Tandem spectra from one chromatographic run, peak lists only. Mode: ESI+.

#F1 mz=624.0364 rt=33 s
622.030 / 1000
540.007 / 176
477.989 / 59
558.018 / 46
475.998 / 45
624.031 / 35
455.983 / 33
541.007 / 31
393.972 / 31
415.970 / 30
331.955 / 21
413.978 / 21

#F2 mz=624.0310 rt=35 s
622.029 / 1000
540.006 / 173
477.990 / 66
558.017 / 54
393.974 / 49
624.033 / 39
475.996 / 31
455.987 / 28
413.977 / 26
331.953 / 26
415.973 / 22
541.006 / 21

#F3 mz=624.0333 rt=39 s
622.029 / 1000
540.004 / 167
477.990 / 83
393.971 / 58
558.014 / 53
455.989 / 48
475.992 / 45
624.030 / 35
541.010 / 28
415.973 / 27
331.955 / 27
351.963 / 25
413.976 / 22
290.927 / 21

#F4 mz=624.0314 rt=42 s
622.030 / 1000
540.006 / 164
477.989 / 88
558.017 / 58
624.037 / 46
475.995 / 45
393.971 / 44
455.986 / 43
331.953 / 37
413.976 / 36
415.971 / 32
541.010 / 23
289.944 / 20

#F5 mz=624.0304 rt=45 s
622.029 / 1000
540.006 / 154
477.990 / 74
558.017 / 46
475.994 / 43
393.972 / 42
624.033 / 40
413.978 / 34
455.988 / 32
331.953 / 32
415.975 / 24
351.957 / 23
541.008 / 22

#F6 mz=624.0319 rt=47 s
622.029 / 1000
540.006 / 147
477.988 / 68
393.968 / 56
558.015 / 50
455.988 / 45
415.974 / 45
413.976 / 39
475.992 / 37
624.032 / 34
351.962 / 25
541.011 / 24
331.952 / 24
457.981 / 21

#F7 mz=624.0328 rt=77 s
622.029 / 1000
540.004 / 170
477.989 / 73
558.013 / 68
475.992 / 42
393.970 / 38
455.989 / 37
624.034 / 34
415.973 / 28
331.953 / 25
413.977 / 24

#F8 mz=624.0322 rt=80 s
622.029 / 1000
540.006 / 146
477.990 / 79
393.971 / 55
475.995 / 55
558.016 / 53
455.984 / 40
413.978 / 38
624.034 / 37
541.013 / 26
415.973 / 25
353.954 / 24
331.954 / 24
289.943 / 23

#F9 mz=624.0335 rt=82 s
622.029 / 1000
540.007 / 170
477.990 / 71
558.018 / 68
475.993 / 50
455.988 / 45
415.970 / 42
393.970 / 40
624.030 / 39
541.012 / 36
413.976 / 31
331.953 / 27

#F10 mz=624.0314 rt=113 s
622.030 / 1000
540.006 / 154
477.990 / 100
558.017 / 50
475.992 / 49
393.974 / 47
455.988 / 45
413.975 / 34
624.035 / 33
541.008 / 25
331.954 / 24
415.971 / 23

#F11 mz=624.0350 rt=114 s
622.029 / 1000
540.005 / 177
477.989 / 96
558.015 / 49
455.986 / 44
475.993 / 40
393.969 / 39
415.972 / 30
624.039 / 28
413.975 / 25
331.954 / 25
541.005 / 21

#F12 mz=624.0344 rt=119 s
622.029 / 1000
540.005 / 143
477.987 / 89
558.016 / 55
475.993 / 50
393.971 / 46
455.989 / 35
413.976 / 34
541.010 / 29
415.973 / 28
331.953 / 23
624.032 / 22
351.959 / 20

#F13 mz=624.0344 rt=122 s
622.030 / 1000
540.005 / 147
558.015 / 68
477.989 / 64
393.972 / 51
475.992 / 39
415.971 / 35
331.952 / 34
413.977 / 30
624.035 / 29
541.011 / 28
455.988 / 26

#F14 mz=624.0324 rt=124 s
622.029 / 1000
540.007 / 168
477.987 / 81
393.972 / 59
558.017 / 51
475.993 / 40
455.987 / 36
331.954 / 33
624.036 / 26
415.971 / 25
541.010 / 24
351.958 / 23
413.977 / 20

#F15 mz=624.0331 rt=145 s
622.029 / 1000
540.007 / 183
477.988 / 71
558.015 / 58
455.989 / 55
475.994 / 49
393.970 / 35
415.971 / 32
413.977 / 29
541.010 / 28
351.956 / 25
624.033 / 25
331.954 / 22

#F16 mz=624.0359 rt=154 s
622.030 / 1000
540.007 / 163
477.991 / 75
558.018 / 65
393.973 / 53
455.985 / 51
413.975 / 45
475.991 / 35
415.972 / 32
624.034 / 27
541.007 / 22

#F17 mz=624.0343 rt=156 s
622.029 / 1000
540.006 / 138
393.971 / 65
477.988 / 65
558.017 / 62
475.994 / 47
331.955 / 34
415.972 / 33
624.032 / 30
413.975 / 29
541.006 / 27
455.990 / 25
351.959 / 22
457.982 / 20

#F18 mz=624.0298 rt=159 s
622.029 / 1000
540.008 / 153
477.989 / 65
475.992 / 49
558.017 / 49
455.990 / 45
393.969 / 42
624.033 / 37
413.978 / 31
351.958 / 28
541.010 / 27
415.970 / 22

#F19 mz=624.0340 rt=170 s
622.030 / 1000
540.006 / 149
477.990 / 86
558.015 / 62
475.994 / 61
393.972 / 56
455.988 / 47
413.977 / 37
289.941 / 34
624.032 / 32
415.974 / 32
331.955 / 29
541.005 / 26
351.959 / 24

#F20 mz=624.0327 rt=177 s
622.029 / 1000
540.005 / 169
477.991 / 78
558.014 / 49
455.988 / 45
415.975 / 40
475.996 / 33
289.944 / 31
393.967 / 26
624.032 / 23
331.954 / 22

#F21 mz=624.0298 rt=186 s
622.030 / 1000
540.006 / 176
477.987 / 67
558.016 / 54
455.989 / 51
475.995 / 39
393.969 / 39
413.977 / 39
415.974 / 36
624.029 / 35
331.955 / 27
541.010 / 26

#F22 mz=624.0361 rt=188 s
622.030 / 1000
540.004 / 181
477.987 / 78
558.014 / 62
393.971 / 55
455.987 / 49
475.991 / 45
331.951 / 41
624.032 / 33
415.970 / 31
413.976 / 29
289.943 / 27
541.009 / 27
351.961 / 26

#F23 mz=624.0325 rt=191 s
622.030 / 1000
540.007 / 208
477.990 / 71
558.015 / 61
393.969 / 51
455.986 / 48
413.976 / 45
624.036 / 39
475.996 / 39
415.974 / 36
351.955 / 26
541.008 / 24
331.958 / 24

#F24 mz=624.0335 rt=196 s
622.030 / 1000
540.006 / 122
477.989 / 51
558.013 / 47
475.993 / 42
393.968 / 40
455.989 / 36
624.031 / 35
415.974 / 29
413.978 / 21

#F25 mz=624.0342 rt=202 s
622.029 / 1000
540.005 / 158
477.990 / 101
558.016 / 61
455.986 / 45
624.033 / 42
393.970 / 41
475.992 / 38
413.977 / 33
331.953 / 29
541.009 / 28
415.973 / 25
351.960 / 25
289.942 / 23

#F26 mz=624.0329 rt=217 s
622.028 / 1000
540.005 / 145
477.989 / 80
558.017 / 62
331.953 / 40
393.971 / 38
624.031 / 38
455.984 / 37
475.994 / 30
413.978 / 26
415.967 / 26
351.959 / 24
289.947 / 22

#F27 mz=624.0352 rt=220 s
622.030 / 1000
540.006 / 146
477.989 / 61
558.017 / 54
475.994 / 50
413.980 / 37
415.971 / 33
393.973 / 31
455.989 / 31
541.008 / 31
289.943 / 27
291.939 / 25
331.953 / 24
624.028 / 23

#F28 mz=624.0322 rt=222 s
622.028 / 1000
540.006 / 172
558.013 / 72
477.990 / 71
475.994 / 51
393.971 / 48
415.972 / 41
541.008 / 39
455.987 / 39
413.976 / 31
624.032 / 22
331.956 / 21
289.946 / 20

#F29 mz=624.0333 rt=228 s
622.029 / 1000
540.006 / 142
558.015 / 64
477.991 / 57
624.028 / 52
475.996 / 45
393.970 / 30
413.976 / 24
331.952 / 23
351.961 / 21
415.972 / 21

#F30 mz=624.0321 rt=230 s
622.029 / 1000
540.007 / 153
477.989 / 73
455.988 / 49
393.971 / 44
558.015 / 39
624.033 / 37
475.991 / 33
415.971 / 26
413.974 / 23
331.952 / 21

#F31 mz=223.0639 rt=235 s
207.031 / 1000
209.009 / 784
191.000 / 782
196.974 / 391
208.031 / 373
192.002 / 310
91.057 / 289
101.950 / 234
133.013 / 221
193.985 / 206
210.014 / 198
135.044 / 193
155.972 / 193
166.056 / 183

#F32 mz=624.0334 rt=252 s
622.030 / 1000
540.009 / 174
477.988 / 73
558.017 / 63
393.971 / 60
624.034 / 49
475.990 / 36
541.008 / 33
455.988 / 32
351.959 / 28
413.978 / 27
415.969 / 27
331.955 / 22

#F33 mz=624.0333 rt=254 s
622.029 / 1000
540.006 / 178
477.990 / 85
558.014 / 76
393.971 / 67
413.979 / 42
455.987 / 36
475.995 / 34
415.972 / 33
624.035 / 33
331.956 / 30
541.011 / 29
457.987 / 25

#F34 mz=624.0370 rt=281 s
622.028 / 1000
540.005 / 171
558.013 / 65
477.989 / 60
393.970 / 56
455.990 / 51
475.994 / 48
413.978 / 46
415.974 / 38
624.034 / 32
331.951 / 22
289.946 / 21

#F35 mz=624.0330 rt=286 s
622.030 / 1000
540.006 / 196
477.990 / 97
393.971 / 47
558.015 / 46
331.952 / 43
475.995 / 42
624.034 / 35
541.008 / 34
413.977 / 29
455.987 / 29
457.984 / 27
415.972 / 21

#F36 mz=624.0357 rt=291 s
622.031 / 1000
540.007 / 153
477.993 / 66
558.017 / 54
475.995 / 48
455.992 / 41
393.970 / 35
331.955 / 27
624.034 / 26
541.012 / 25
415.973 / 24
413.981 / 24

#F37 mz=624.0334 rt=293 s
622.030 / 1000
540.005 / 164
477.989 / 104
558.018 / 62
455.985 / 53
413.981 / 42
475.994 / 33
393.970 / 32
624.033 / 30
541.016 / 26
351.960 / 26
331.953 / 24
415.972 / 20

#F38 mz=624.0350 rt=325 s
622.029 / 1000
540.006 / 145
558.016 / 71
477.993 / 56
393.975 / 38
624.032 / 38
415.966 / 32
455.986 / 30
351.957 / 27
475.991 / 25
331.959 / 25
541.016 / 24

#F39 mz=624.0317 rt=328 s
622.030 / 1000
540.005 / 136
477.992 / 58
558.018 / 35
624.033 / 34
455.983 / 30
541.007 / 28
475.994 / 26
393.969 / 25
415.969 / 21
413.977 / 21

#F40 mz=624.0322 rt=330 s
622.028 / 1000
540.007 / 162
477.989 / 63
558.015 / 54
393.968 / 52
475.993 / 51
455.984 / 44
415.974 / 40
331.956 / 37
541.010 / 26
478.986 / 25
413.977 / 24
624.036 / 24
373.956 / 21

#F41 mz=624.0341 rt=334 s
622.029 / 1000
540.007 / 160
558.016 / 86
477.990 / 83
475.992 / 57
455.987 / 44
393.969 / 38
331.956 / 36
289.940 / 32
415.970 / 29
624.031 / 28
351.959 / 26
333.952 / 26
413.974 / 26

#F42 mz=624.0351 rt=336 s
622.030 / 1000
540.007 / 197
393.970 / 73
558.017 / 65
477.989 / 62
455.985 / 45
624.028 / 42
475.993 / 40
373.969 / 31
125.989 / 26
415.974 / 25
331.955 / 25
413.972 / 22
478.984 / 22

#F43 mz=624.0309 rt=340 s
622.031 / 1000
540.006 / 150
477.988 / 98
558.017 / 77
393.971 / 49
455.988 / 43
624.031 / 42
475.995 / 35
331.957 / 30
541.012 / 30
415.970 / 30
413.978 / 26

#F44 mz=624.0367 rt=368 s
622.029 / 1000
540.004 / 135
477.989 / 60
558.012 / 44
413.978 / 38
393.972 / 36
331.954 / 28
455.985 / 26
541.013 / 25
475.998 / 25
624.036 / 24
457.983 / 22
351.957 / 21

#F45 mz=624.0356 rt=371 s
622.029 / 1000
540.005 / 209
558.018 / 99
477.989 / 88
393.970 / 53
455.987 / 45
475.992 / 40
413.975 / 38
624.038 / 37
415.971 / 37
289.941 / 28
291.943 / 24
290.927 / 23
541.015 / 21

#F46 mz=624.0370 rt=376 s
622.029 / 1000
540.008 / 188
558.011 / 72
477.990 / 46
393.968 / 40
475.992 / 40
413.975 / 39
455.985 / 36
624.035 / 33
541.007 / 31
415.969 / 30
331.951 / 29
351.957 / 26

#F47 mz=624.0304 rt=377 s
622.029 / 1000
540.005 / 161
477.988 / 71
558.018 / 54
393.969 / 46
455.985 / 43
475.994 / 39
415.976 / 31
624.035 / 27
289.944 / 25
331.956 / 24
413.977 / 22
541.009 / 21

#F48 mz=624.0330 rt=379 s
622.029 / 1000
540.005 / 155
477.992 / 90
558.016 / 63
393.972 / 54
475.992 / 43
624.033 / 38
413.976 / 37
415.972 / 36
455.987 / 27
290.926 / 26
331.955 / 25

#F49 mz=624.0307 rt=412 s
622.030 / 1000
540.006 / 199
477.990 / 95
393.969 / 59
475.992 / 56
558.014 / 55
455.986 / 49
331.955 / 36
624.034 / 32
413.975 / 29
541.003 / 28
351.960 / 26
289.945 / 26
373.963 / 24

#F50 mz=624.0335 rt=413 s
622.030 / 1000
540.008 / 127
558.017 / 63
477.989 / 57
393.967 / 51
455.987 / 49
475.993 / 45
331.954 / 44
624.033 / 40
413.976 / 35
541.014 / 31
290.929 / 31
311.947 / 21

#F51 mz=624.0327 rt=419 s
622.029 / 1000
540.005 / 166
477.988 / 67
475.992 / 63
558.015 / 58
624.032 / 45
415.966 / 38
413.973 / 29
455.982 / 27
393.972 / 27
478.995 / 25
559.015 / 23
351.960 / 21

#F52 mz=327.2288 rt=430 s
327.229 / 1000
187.108 / 150
233.886 / 127
228.101 / 121
230.867 / 119
214.131 / 117
216.885 / 117
172.020 / 116
208.129 / 112
227.168 / 111
142.991 / 109
215.126 / 107
261.097 / 107
251.909 / 106

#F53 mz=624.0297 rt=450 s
622.030 / 1000
540.009 / 161
477.990 / 70
558.021 / 68
455.988 / 55
331.954 / 44
624.033 / 44
393.969 / 37
415.972 / 33
475.987 / 28
413.979 / 24
311.951 / 23
327.233 / 21
351.960 / 21

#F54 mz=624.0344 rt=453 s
622.030 / 1000
540.005 / 160
558.016 / 73
393.971 / 58
477.987 / 49
624.035 / 33
415.972 / 33
331.954 / 33
475.992 / 31
327.232 / 25
455.987 / 22
457.983 / 22
289.940 / 21
373.960 / 20

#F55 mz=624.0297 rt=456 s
622.028 / 1000
540.003 / 157
477.990 / 72
558.018 / 65
475.992 / 48
393.971 / 46
455.982 / 37
415.973 / 34
331.954 / 30
413.977 / 26
274.938 / 25
541.004 / 22
327.229 / 21

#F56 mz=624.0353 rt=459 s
622.029 / 1000
540.003 / 133
477.989 / 73
558.018 / 63
393.971 / 56
475.994 / 45
455.987 / 40
624.033 / 31
331.952 / 30
415.972 / 25
353.950 / 24
413.981 / 22
351.958 / 22
289.947 / 21

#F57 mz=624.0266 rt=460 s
622.030 / 1000
540.006 / 143
475.989 / 63
477.989 / 57
558.010 / 53
393.969 / 50
331.952 / 38
455.980 / 37
624.034 / 32
541.008 / 29
415.977 / 27
351.959 / 22

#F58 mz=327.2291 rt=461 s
327.229 / 1000
186.220 / 154
214.250 / 99
265.876 / 98
253.873 / 96
139.075 / 95
150.133 / 95
229.156 / 95
153.003 / 92
121.063 / 91
184.983 / 91
212.895 / 91
252.832 / 91
138.840 / 89

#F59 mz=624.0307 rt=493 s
622.029 / 1000
540.006 / 181
477.987 / 79
558.016 / 58
475.996 / 46
393.966 / 37
624.032 / 34
415.974 / 29
455.986 / 27
541.009 / 22
331.955 / 20

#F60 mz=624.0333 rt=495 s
622.030 / 1000
540.006 / 156
477.990 / 51
475.991 / 45
558.018 / 36
393.972 / 36
455.990 / 35
541.010 / 33
351.959 / 30
415.971 / 27
624.035 / 25
353.957 / 25
331.954 / 23
269.934 / 20

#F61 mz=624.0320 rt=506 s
622.029 / 1000
540.006 / 157
477.989 / 62
558.014 / 45
455.986 / 41
393.969 / 32
475.996 / 30
541.012 / 28
624.031 / 25
351.956 / 23
331.955 / 21
415.976 / 21
333.944 / 21
353.957 / 21

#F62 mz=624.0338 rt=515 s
622.031 / 1000
540.008 / 159
477.991 / 78
558.015 / 55
393.972 / 50
541.008 / 41
413.976 / 40
624.034 / 36
289.948 / 35
475.993 / 35
331.957 / 30
455.985 / 30
287.950 / 24

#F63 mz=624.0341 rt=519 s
622.030 / 1000
540.010 / 145
477.993 / 69
393.973 / 52
558.016 / 51
475.993 / 40
455.986 / 40
415.973 / 31
541.006 / 30
331.948 / 26
624.034 / 25
311.946 / 24
395.962 / 23
413.978 / 22

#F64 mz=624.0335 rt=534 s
622.030 / 1000
540.006 / 134
477.990 / 86
558.016 / 65
393.974 / 58
289.942 / 49
413.979 / 35
624.039 / 33
475.997 / 33
331.951 / 30
353.956 / 28
455.988 / 28
541.008 / 26
415.974 / 25

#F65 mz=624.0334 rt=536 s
622.029 / 1000
540.006 / 141
477.993 / 92
558.018 / 47
413.980 / 44
393.973 / 42
475.993 / 36
624.031 / 27
331.953 / 26
351.961 / 26
415.972 / 26
541.007 / 24
291.940 / 21
349.970 / 21

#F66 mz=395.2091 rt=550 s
170.991 / 1000
173.006 / 941
158.991 / 823
185.004 / 816
174.983 / 805
313.157 / 715
190.996 / 705
167.030 / 665
189.000 / 654
203.014 / 547
184.978 / 473
195.060 / 470
199.017 / 466
142.993 / 457

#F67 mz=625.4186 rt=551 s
622.013 / 1000
623.014 / 399
539.989 / 156
477.980 / 123
125.987 / 83
455.965 / 83
415.961 / 80
478.978 / 73
558.005 / 62
622.105 / 56
310.143 / 50
311.928 / 50
475.986 / 50
394.964 / 46

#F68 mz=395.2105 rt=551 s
174.984 / 1000
158.991 / 650
189.002 / 610
170.990 / 569
173.005 / 554
130.998 / 530
313.159 / 437
198.994 / 412
185.000 / 387
116.978 / 386
157.013 / 373
184.981 / 367
160.985 / 342
167.032 / 327

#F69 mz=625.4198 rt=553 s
622.016 / 1000
623.019 / 347
539.995 / 209
477.971 / 85
540.996 / 63
557.995 / 53
475.984 / 53
287.944 / 50
559.002 / 49
331.945 / 49
455.978 / 45
393.964 / 43
415.961 / 43
413.969 / 41

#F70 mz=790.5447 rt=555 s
605.535 / 1000
606.543 / 413
265.248 / 228
184.071 / 148
121.098 / 135
352.271 / 133
295.178 / 127
607.549 / 118
604.518 / 115
267.264 / 94
99.118 / 92
603.532 / 92
608.547 / 91
185.071 / 88

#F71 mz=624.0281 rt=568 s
622.028 / 1000
540.003 / 142
477.987 / 69
558.016 / 65
475.990 / 55
393.972 / 45
624.024 / 35
413.977 / 29
455.984 / 28
415.973 / 27
331.953 / 26
352.948 / 24
289.941 / 23
541.012 / 22

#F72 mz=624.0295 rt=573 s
622.028 / 1000
540.004 / 173
477.990 / 62
393.971 / 53
455.988 / 51
558.014 / 45
475.989 / 38
413.979 / 37
541.013 / 33
331.955 / 30
624.036 / 28
289.942 / 25
415.972 / 22
351.956 / 21

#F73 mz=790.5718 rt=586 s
605.556 / 1000
606.558 / 406
339.294 / 214
607.564 / 206
265.255 / 179
274.092 / 128
353.290 / 115
352.284 / 105
267.273 / 103
603.541 / 97
184.078 / 94
165.160 / 85
421.275 / 79
131.087 / 73

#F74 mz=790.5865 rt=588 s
605.570 / 1000
606.569 / 514
607.576 / 305
603.562 / 189
353.287 / 171
267.280 / 152
249.259 / 138
265.260 / 125
339.297 / 124
341.319 / 113
342.320 / 113
184.080 / 109
477.147 / 96
352.300 / 91

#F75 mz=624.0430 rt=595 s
622.037 / 1000
540.012 / 170
558.025 / 57
475.996 / 56
477.993 / 45
455.992 / 42
413.989 / 40
624.045 / 38
331.959 / 30
393.971 / 30
415.978 / 28
541.013 / 22

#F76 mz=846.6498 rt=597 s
661.626 / 1000
662.631 / 634
184.082 / 372
660.622 / 372
663.647 / 235
659.602 / 223
397.386 / 203
339.296 / 194
664.620 / 168
352.301 / 157
524.313 / 155
514.401 / 145
398.404 / 141
695.671 / 141

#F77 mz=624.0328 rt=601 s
622.028 / 1000
540.006 / 148
477.988 / 86
558.014 / 80
413.977 / 53
393.973 / 52
475.995 / 51
455.992 / 36
415.974 / 31
331.957 / 28
541.001 / 23
624.028 / 21
351.961 / 20

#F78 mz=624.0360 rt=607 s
622.030 / 1000
540.007 / 138
475.996 / 65
477.987 / 60
558.017 / 47
393.968 / 45
331.953 / 41
413.980 / 38
455.983 / 34
353.955 / 32
415.971 / 30
351.960 / 29
624.042 / 27
289.943 / 22

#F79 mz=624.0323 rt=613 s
622.030 / 1000
540.008 / 177
477.992 / 86
558.013 / 56
475.992 / 49
455.987 / 41
624.032 / 40
415.976 / 39
541.005 / 39
393.972 / 36
413.974 / 32
331.954 / 26
457.984 / 25
125.988 / 24

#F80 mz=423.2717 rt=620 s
174.999 / 1000
171.003 / 867
189.018 / 612
159.002 / 579
185.018 / 521
173.019 / 505
153.027 / 418
131.008 / 378
177.011 / 359
342.209 / 359
167.044 / 332
203.030 / 324
145.024 / 306
191.008 / 301

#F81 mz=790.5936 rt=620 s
605.578 / 1000
606.579 / 427
607.581 / 144
109.107 / 96
135.129 / 75
267.278 / 74
184.083 / 69
352.303 / 65
95.092 / 65
265.263 / 62
341.320 / 54
603.566 / 53
339.302 / 49
604.575 / 49

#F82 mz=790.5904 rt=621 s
605.575 / 1000
606.578 / 531
607.587 / 151
339.306 / 144
603.555 / 129
267.277 / 113
341.326 / 102
352.296 / 89
184.084 / 87
109.107 / 80
125.160 / 67
247.252 / 65
265.264 / 64
95.087 / 52

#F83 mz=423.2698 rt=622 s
173.016 / 1000
189.013 / 903
174.999 / 659
159.002 / 644
341.212 / 509
181.063 / 500
171.001 / 483
176.990 / 472
359.226 / 447
184.993 / 442
131.006 / 400
199.008 / 384
167.042 / 380
185.019 / 355

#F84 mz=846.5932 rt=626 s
661.589 / 1000
184.065 / 365
662.592 / 239
659.571 / 179
151.137 / 126
352.276 / 124
660.580 / 115
247.231 / 112
329.240 / 106
395.377 / 102
340.288 / 96
265.240 / 92
341.279 / 90
124.994 / 82

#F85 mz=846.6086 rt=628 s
661.601 / 1000
659.587 / 452
662.602 / 314
184.071 / 207
352.284 / 197
109.103 / 159
663.603 / 139
155.004 / 122
662.694 / 108
484.916 / 92
532.529 / 87
158.962 / 84
339.286 / 78
669.948 / 78

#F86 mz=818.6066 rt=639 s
633.604 / 1000
634.596 / 479
184.078 / 477
352.298 / 249
631.576 / 202
367.341 / 181
95.087 / 178
635.612 / 145
149.101 / 131
293.228 / 130
479.267 / 126
619.537 / 126
360.206 / 124
720.557 / 124

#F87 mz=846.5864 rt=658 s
661.589 / 1000
662.596 / 582
184.070 / 345
659.583 / 221
265.247 / 203
323.317 / 138
352.274 / 138
135.110 / 108
185.067 / 103
123.107 / 95
660.581 / 90
339.274 / 85
121.099 / 84
663.605 / 82

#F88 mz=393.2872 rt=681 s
149.019 / 1000
393.286 / 141
150.024 / 102
173.010 / 102
126.963 / 98
313.168 / 98
391.327 / 97
189.004 / 89
174.983 / 89
170.985 / 87
158.986 / 79
145.015 / 76
184.982 / 60
141.066 / 57

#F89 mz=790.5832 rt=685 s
605.570 / 1000
606.574 / 405
607.570 / 146
603.552 / 102
341.318 / 92
352.301 / 85
123.123 / 79
604.556 / 69
339.301 / 68
184.082 / 68
265.261 / 67
267.276 / 65
354.308 / 62
155.016 / 56

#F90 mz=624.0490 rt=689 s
622.042 / 1000
540.015 / 148
477.995 / 74
476.004 / 68
558.025 / 66
393.973 / 48
624.045 / 39
289.943 / 29
269.943 / 28
331.964 / 27
455.992 / 26
413.983 / 25
415.980 / 22
541.013 / 20

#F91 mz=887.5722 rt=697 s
627.539 / 1000
341.310 / 855
283.020 / 571
628.534 / 535
629.559 / 367
184.076 / 338
203.186 / 221
271.249 / 212
203.046 / 210
159.116 / 206
267.273 / 204
564.285 / 195
269.236 / 191
111.127 / 187

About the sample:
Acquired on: maXis
Run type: blank
Method: aqueous extract, maXis
Title: Human dataset
MassIVE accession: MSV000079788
